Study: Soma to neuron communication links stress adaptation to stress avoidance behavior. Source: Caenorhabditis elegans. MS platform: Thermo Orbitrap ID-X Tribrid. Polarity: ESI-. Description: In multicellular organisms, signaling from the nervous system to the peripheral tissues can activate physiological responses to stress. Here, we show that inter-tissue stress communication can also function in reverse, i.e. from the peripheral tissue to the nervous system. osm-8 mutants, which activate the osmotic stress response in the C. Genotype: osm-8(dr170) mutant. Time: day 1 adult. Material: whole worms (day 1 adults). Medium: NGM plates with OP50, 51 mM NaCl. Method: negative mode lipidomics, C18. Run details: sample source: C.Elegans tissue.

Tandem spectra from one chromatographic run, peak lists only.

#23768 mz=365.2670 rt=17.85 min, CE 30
(283.263, 100)
(365.266, 21)
(59.014, 17)
(82.959, 12)

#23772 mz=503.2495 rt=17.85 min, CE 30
(59.014, 100)
(177.936, 66)
(118.968, 58)
(438.805, 56)
(116.097, 49)
(53.935, 47)

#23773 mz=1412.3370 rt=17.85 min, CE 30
(1287.164, 100)
(229.291, 97)
(157.030, 85)

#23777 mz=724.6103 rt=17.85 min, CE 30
(88.004, 100)
(515.008, 74)
(136.659, 70)

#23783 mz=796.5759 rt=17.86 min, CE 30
(100.934, 100)
(158.975, 68)
(127.001, 16)
(127.040, 13)
(668.631, 12)
(155.184, 10)
(453.231, 9)
(188.984, 9)
(224.144, 9)
(493.770, 9)

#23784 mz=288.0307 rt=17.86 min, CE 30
(59.014, 100)
(227.973, 14)
(203.973, 11)
(185.964, 4)

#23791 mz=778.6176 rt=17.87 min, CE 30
(141.017, 100)
(459.943, 48)
(486.479, 46)
(101.053, 44)

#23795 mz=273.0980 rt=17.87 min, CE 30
(59.014, 100)
(213.077, 84)
(273.101, 68)
(87.009, 44)
(57.035, 44)
(70.974, 29)
(259.877, 29)
(230.946, 28)

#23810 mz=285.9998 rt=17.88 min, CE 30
(59.014, 100)
(69.604, 24)
(61.474, 24)
(192.639, 21)
(51.736, 20)

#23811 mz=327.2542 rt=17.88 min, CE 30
(59.014, 100)
(327.256, 99)
(87.009, 58)
(309.109, 49)

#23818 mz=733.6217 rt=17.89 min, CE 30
(78.988, 100)
(205.157, 94)
(100.933, 92)
(349.780, 84)
(690.899, 81)
(269.962, 74)

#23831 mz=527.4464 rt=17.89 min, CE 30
(527.447, 100)
(59.014, 7)
(442.023, 7)
(312.064, 6)
(424.009, 6)
(127.929, 6)
